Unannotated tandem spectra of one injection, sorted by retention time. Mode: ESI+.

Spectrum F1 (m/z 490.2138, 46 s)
- major (>10%): 141.101 169.061 171.077 189.087 203.102 204.104 217.081 218.082 245.077 288.110
- minor (<10%): 119.082 146.108 169.093 199.078 205.018 235.094 274.136 308.130

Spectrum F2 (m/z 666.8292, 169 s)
- major (>10%): 127.087 187.105 203.101 263.133 299.140 300.155 414.223 423.187 433.251 435.222 463.216 507.278 517.764 518.285 524.237 546.780 657.823 666.829

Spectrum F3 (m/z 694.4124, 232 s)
- major (>10%): 120.080 169.130 197.125 199.178 208.255 212.100 227.102 227.174 229.155 244.128 245.137 255.169 314.156 326.204 352.219 360.192 410.166 440.247

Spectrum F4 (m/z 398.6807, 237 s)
- major (>10%): 86.101 100.079 110.069 129.101 152.142 207.101 253.148 262.134 285.133 317.139 318.134 326.141 327.121 340.139 345.166 349.146 349.655 398.683

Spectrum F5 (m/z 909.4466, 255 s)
- major (>10%): 159.073 175.029 230.122 260.184 263.136 346.149 397.254 440.225 487.187 556.661 566.242 646.326 649.321 726.729 747.334 813.416 838.793 909.451

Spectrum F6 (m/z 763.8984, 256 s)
- major (>10%): 200.137 214.164 230.113 244.130 245.131 357.210 365.226 367.205 399.210 609.346 614.189 656.325 657.341 673.673 688.380 698.462 760.483 761.387

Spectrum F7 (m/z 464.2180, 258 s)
- major (>10%): 115.087 136.074 143.117 155.151 188.064 229.153 291.691 333.152 349.152 358.144 392.408 396.819 398.689 407.676 408.178 408.674 414.681 464.213

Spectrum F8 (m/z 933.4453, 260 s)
- major (>10%): 464.728 629.024 766.460 929.452 933.448
- minor (<10%): 201.092 255.115 333.072 340.203 529.292 552.266 603.135 603.311 717.190 726.569 811.749 856.354 888.725

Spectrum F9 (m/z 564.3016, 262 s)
- major (>10%): 155.084 175.100 213.091 229.154 230.114 252.135 261.159 289.153 337.220 365.217 373.798 383.221 386.205 399.206 400.206 405.182 407.233 475.178

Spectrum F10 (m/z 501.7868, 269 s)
- major (>10%): 120.082 126.093 132.987 136.078 185.165 186.168 213.161 217.133 229.155 245.127 265.151 286.181 376.212 383.232 397.111 399.213 402.996 408.190

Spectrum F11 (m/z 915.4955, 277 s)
- major (>10%): 229.154 269.058 289.157 307.159 347.208 363.664 365.224 383.227 384.241 386.208 399.206 401.203 451.107 533.265 560.293 627.339 628.367 910.631

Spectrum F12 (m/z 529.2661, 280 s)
- major (>10%): 130.066 227.117 227.167 228.121 229.157 255.114 256.115 283.106 284.107 380.159
- minor (<10%): 99.096 183.151 202.077 229.126 237.120 307.982 364.138 469.712

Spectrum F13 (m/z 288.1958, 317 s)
- major (>10%): 99.042 110.072 159.069 160.072 172.073 184.073 185.083 198.092 270.184
- minor (<10%): 82.976 112.922 131.069 146.132 149.013 178.134 207.135 228.971 235.042

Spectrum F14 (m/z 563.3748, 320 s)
- major (>10%): 130.050 132.004 177.010 205.009 225.976 229.153 262.978 279.979 312.961 377.879 424.211 424.731 481.207 498.023 563.377
- minor (<10%): 298.988 307.201 434.219

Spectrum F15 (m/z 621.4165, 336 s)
- major (>10%): 151.007 161.035 207.110 237.058 264.040 298.950 302.937 302.978 321.192 375.202 377.860 465.250 468.050 477.290 513.135 560.984 607.399 621.417

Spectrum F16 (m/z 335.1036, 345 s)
- major (>10%): 94.066 131.000 133.065 140.078 151.005 157.999 161.990 162.055 163.062 166.979 174.052 176.057 184.061 233.102 235.043 239.110 269.116 305.142

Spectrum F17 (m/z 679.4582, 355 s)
- major (>10%): 131.002 149.020 188.096 203.898 248.944 348.119 393.226 413.272 490.941 514.983 546.287 625.885 679.459
- minor (<10%): 166.978 246.117 309.294 322.198 604.839

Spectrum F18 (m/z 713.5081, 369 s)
- major (>10%): 282.277 297.286 299.305 300.307
- minor (<10%): 94.890 195.099 201.123 237.064 256.968 282.331 283.278 283.311 300.274 323.988 437.193 453.901 464.046 555.067

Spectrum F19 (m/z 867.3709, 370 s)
- major (>10%): 453.167 454.169 455.169
- minor (<10%): 154.143 160.906 211.149 292.945 395.686 437.189 438.193 452.823 453.286 453.355 455.233 569.980 573.978 684.786 737.918

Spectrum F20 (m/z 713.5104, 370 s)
- major (>10%): 282.278 299.305 300.310
- minor (<10%): 117.092 201.095 228.166 229.116 273.142 310.751 319.865 361.196 405.982 414.996 422.943 437.191 438.187 518.761 620.051

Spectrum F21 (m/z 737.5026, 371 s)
- major (>10%): 114.026 127.077 176.038 213.170 246.998 296.166 306.279 323.303 323.345 324.311 418.039 437.194 438.201 439.193 448.977 560.876 578.020 737.498

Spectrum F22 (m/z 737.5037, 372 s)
- major (>10%): 117.092 201.126 247.188 258.143 306.282 323.305 324.311 325.311 387.962 437.189 438.202 440.142 592.994 609.047 660.974 734.747 736.000 737.499

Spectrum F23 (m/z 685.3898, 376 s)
- major (>10%): 184.074 205.978 210.926 214.125 215.113 237.114 270.184 271.180 272.199 273.207 327.323 337.212 342.828 399.431 442.940 450.984 501.003 546.947

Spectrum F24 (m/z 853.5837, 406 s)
- major (>10%): 117.098 133.967 177.049 247.110 290.128 321.039 356.098 429.117 452.310 456.896 521.274 580.536 615.248 650.157 683.043 831.313 851.831 853.581

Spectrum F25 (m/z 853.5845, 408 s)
- major (>10%): 117.093 233.175 399.182 407.201 416.017 461.263 516.107 577.508 668.332 686.144 688.004 725.004 742.895 758.998 772.143 780.229 849.269 853.590

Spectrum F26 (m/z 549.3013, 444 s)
- major (>10%): 104.995 379.171 379.214 380.177
- minor (<10%): 125.055 131.000 136.053 173.026 233.112 254.067 266.140 277.112 340.990 348.936 379.089 380.251 453.148 534.490

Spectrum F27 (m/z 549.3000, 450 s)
- major (>10%): 149.020 233.109 379.169 380.172
- minor (<10%): 99.081 104.994 112.996 197.100 215.101 221.788 233.144 276.160 367.167 379.461 380.100 383.375 475.208 549.293

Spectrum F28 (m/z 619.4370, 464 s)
- major (>10%): 125.093 161.020 162.045 210.049 233.114 288.890 295.188 297.008 299.033 303.162 348.008 379.172 380.163 432.228 447.193 477.986 540.047 619.433

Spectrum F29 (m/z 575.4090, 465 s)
- major (>10%): 135.000 162.050 233.120 315.899 430.919 513.333 575.408
- minor (<10%): 133.083 149.010 155.074 168.139 179.907 311.014 329.893 345.114 380.166 483.189 565.163

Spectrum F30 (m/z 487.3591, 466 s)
- major (>10%): 111.042 116.077 184.979 269.247 311.803 346.157 360.935 368.895 484.680 487.359
- minor (<10%): 208.098 293.916 310.306 324.894 343.215 355.225 375.206 422.387

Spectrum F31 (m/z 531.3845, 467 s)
- major (>10%): 91.068 115.070 135.116 140.980 143.020 143.110 155.144 231.003 245.005 308.826 333.285 531.385
- minor (<10%): 97.089 153.132 236.058 278.219 349.133 366.874

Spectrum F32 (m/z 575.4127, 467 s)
- major (>10%): 159.974 177.073 198.969 233.078 242.160 315.189 393.144 403.075 406.211 457.811 544.848 575.413
- minor (<10%): 135.001 163.039 261.105 299.198 405.178 522.562

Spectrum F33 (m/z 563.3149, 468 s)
- major (>10%): 104.995 121.014 129.058 149.016 164.933 176.067 233.114 242.281 247.129 365.147 366.151 379.170 380.169 393.190 393.254 393.940 395.192 546.353

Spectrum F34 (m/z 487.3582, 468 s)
- major (>10%): 166.935 244.122 281.244 487.358
- minor (<10%): 163.148 164.925 199.123 234.150 246.882 277.874 293.180 305.895 329.240 353.354 423.217 462.994 481.233 485.319

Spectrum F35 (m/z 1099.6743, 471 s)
- major (>10%): 553.332 569.330 570.331
- minor (<10%): 189.073 191.159 351.309 385.288 407.357 450.304 554.334 568.727 569.240 570.423 571.333 575.325 576.318 587.312 948.354

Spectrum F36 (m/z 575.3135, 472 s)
- major (>10%): 104.992 149.017 233.110 379.171 380.171
- minor (<10%): 130.997 150.019 155.104 176.064 189.976 190.160 261.160 275.117 315.189 322.297 328.001 379.216 575.318

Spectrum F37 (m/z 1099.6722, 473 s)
- major (>10%): 553.336 569.327 570.329 575.307
- minor (<10%): 189.152 206.101 326.135 380.209 427.182 442.827 484.054 554.330 565.201 569.173 570.403 571.330 587.307 591.314

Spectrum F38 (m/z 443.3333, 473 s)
- major (>10%): 230.110 253.181 270.203 298.754 369.960 423.233 443.333
- minor (<10%): 142.946 179.020 201.089 272.213 283.263 284.273 319.147 340.310 355.240 402.836 441.428

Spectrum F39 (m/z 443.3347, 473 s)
- major (>10%): 111.044 193.058 198.992 210.970 226.934 270.181 286.237 286.944 311.172 352.828 355.020 384.166 403.144 443.334
- minor (<10%): 149.062 235.119 340.314 427.235

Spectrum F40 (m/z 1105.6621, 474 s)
- major (>10%): 135.007 238.143 332.064 430.371 553.341 566.683 570.324 575.316 575.451 576.319 577.313 592.329 792.998 822.159 857.285 885.575 996.295 1068.824

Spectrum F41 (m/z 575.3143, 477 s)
- major (>10%): 379.167 380.174 405.187
- minor (<10%): 129.100 155.084 176.062 183.837 215.103 233.113 234.111 236.923 288.069 294.178 311.985 316.740 406.196 419.149 575.316

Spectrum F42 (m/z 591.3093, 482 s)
- major (>10%): 75.006 96.079 104.993 119.001 133.974 147.004 164.928 177.004 190.992 308.299 321.210 379.172 421.180 422.185 423.171 429.278 589.377 589.425

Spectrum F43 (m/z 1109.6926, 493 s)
- major (>10%): 379.169 577.330 578.334
- minor (<10%): 162.048 199.006 218.188 345.181 386.294 407.210 545.773 577.690 578.410 579.402 580.450 627.145 635.301 667.136 810.299

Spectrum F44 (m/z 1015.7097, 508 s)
- major (>10%): 685.437 686.433 687.443
- minor (<10%): 351.193 352.902 353.264 354.262 354.292 446.411 459.385 519.290 543.387 600.349 643.372 683.043 685.513 686.519 703.461

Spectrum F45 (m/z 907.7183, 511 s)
- major (>10%): 353.262 465.352 466.361
- minor (<10%): 206.898 242.288 244.053 354.318 397.939 404.113 410.798 461.036 464.024 464.902 465.444 467.358 527.841 569.362 581.369

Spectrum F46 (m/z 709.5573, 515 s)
- major (>10%): 302.830 319.030 353.265 379.283 380.284 495.263 565.516 567.511
- minor (<10%): 113.003 150.063 175.036 340.320 354.274 407.165 439.208 532.241 607.386 663.445

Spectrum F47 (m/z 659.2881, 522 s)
- major (>10%): 140.086 169.082 200.003 233.127 312.829 383.145 439.198 495.264 520.271 551.327 582.258 659.290
- minor (<10%): 243.055 347.964 472.249 607.399 607.464 615.422

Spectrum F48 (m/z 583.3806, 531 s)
- major (>10%): 85.025 184.889 187.055 239.163 240.169 241.999 283.263 297.025 300.096 329.168 333.195 375.275 385.222 389.698 437.324 438.323 467.164 583.379

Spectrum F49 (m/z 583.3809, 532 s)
- major (>10%): 239.160 385.222 437.323 438.326 583.380
- minor (<10%): 120.952 134.075 187.060 239.202 267.192 283.318 357.186 386.223 436.815 448.273 449.280 581.355 581.529

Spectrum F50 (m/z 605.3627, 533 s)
- major (>10%): 104.992 149.044 172.036 174.092 215.098 217.762 261.142 265.000 284.806 297.279 377.902 379.170 380.178 407.201 408.199 435.228 548.897 603.412

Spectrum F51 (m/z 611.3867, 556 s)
- major (>10%): 81.032 87.044 99.082 145.080 169.084 203.127 216.923 251.980 262.160 311.831 312.034 326.210 381.294 420.807 540.897 609.407 609.458 611.391

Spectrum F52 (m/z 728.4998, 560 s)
- major (>10%): 186.117 591.527 685.437 686.440 687.446 688.435
- minor (<10%): 87.043 168.065 204.153 242.844 298.160 331.730 336.917 436.973 456.880 575.412 686.583 728.498

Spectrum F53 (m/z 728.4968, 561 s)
- major (>10%): 685.436 686.440 687.439
- minor (<10%): 81.963 99.080 133.083 186.125 226.960 231.170 242.925 428.879 476.973 521.032 539.978 630.799 686.563 688.448 726.509

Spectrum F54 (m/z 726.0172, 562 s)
- major (>10%): 175.132 244.166 664.444 685.438 686.441
- minor (<10%): 157.119 186.125 200.121 215.156 258.150 273.193 360.238 420.286 557.221 617.180 668.278 687.443 715.021

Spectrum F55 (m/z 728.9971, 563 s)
- major (>10%): 117.090 175.132 685.435 686.441 728.996
- minor (<10%): 186.117 226.808 244.164 324.805 332.014 429.288 562.422 563.389 591.529 591.535 686.527 687.451 727.470

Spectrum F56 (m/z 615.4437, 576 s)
- major (>10%): 162.995 164.150 183.236 184.891 186.876 242.274 256.134 284.276 300.047 314.275 355.247 363.750 541.498 611.869 612.406 615.444
- minor (<10%): 217.138 299.060

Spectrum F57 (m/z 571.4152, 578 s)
- major (>10%): 225.127 259.853 363.260 494.841 571.414
- minor (<10%): 149.134 184.890 247.089 255.285 267.094 284.818 285.292 312.132 326.159 344.810 425.750 568.585 569.351

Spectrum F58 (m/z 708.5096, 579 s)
- major (>10%): 83.083 88.930 233.174 439.215 495.264 496.270 497.255 551.330 552.334 565.524 566.516 607.388 608.399 609.397 663.454 663.605 664.456 708.503

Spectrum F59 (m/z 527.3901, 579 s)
- major (>10%): 527.389
- minor (<10%): 109.098 157.116 171.137 177.123 181.093 184.903 187.037 227.203 243.129 246.828 285.813 298.823 413.264 443.094 445.126 455.219 525.478

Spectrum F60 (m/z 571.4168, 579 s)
- major (>10%): 83.081 99.079 166.863 177.089 184.890 249.255 312.294 328.112 331.075 353.174 357.141 402.177 423.228 479.250 509.017 555.357 568.377 571.417

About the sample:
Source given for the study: Homo sapiens
MS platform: maXis
Preparation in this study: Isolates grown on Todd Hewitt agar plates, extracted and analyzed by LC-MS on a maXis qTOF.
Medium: Todd Hewitt agar
Material: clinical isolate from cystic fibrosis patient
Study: CF Strains Todd Hewitt Agar
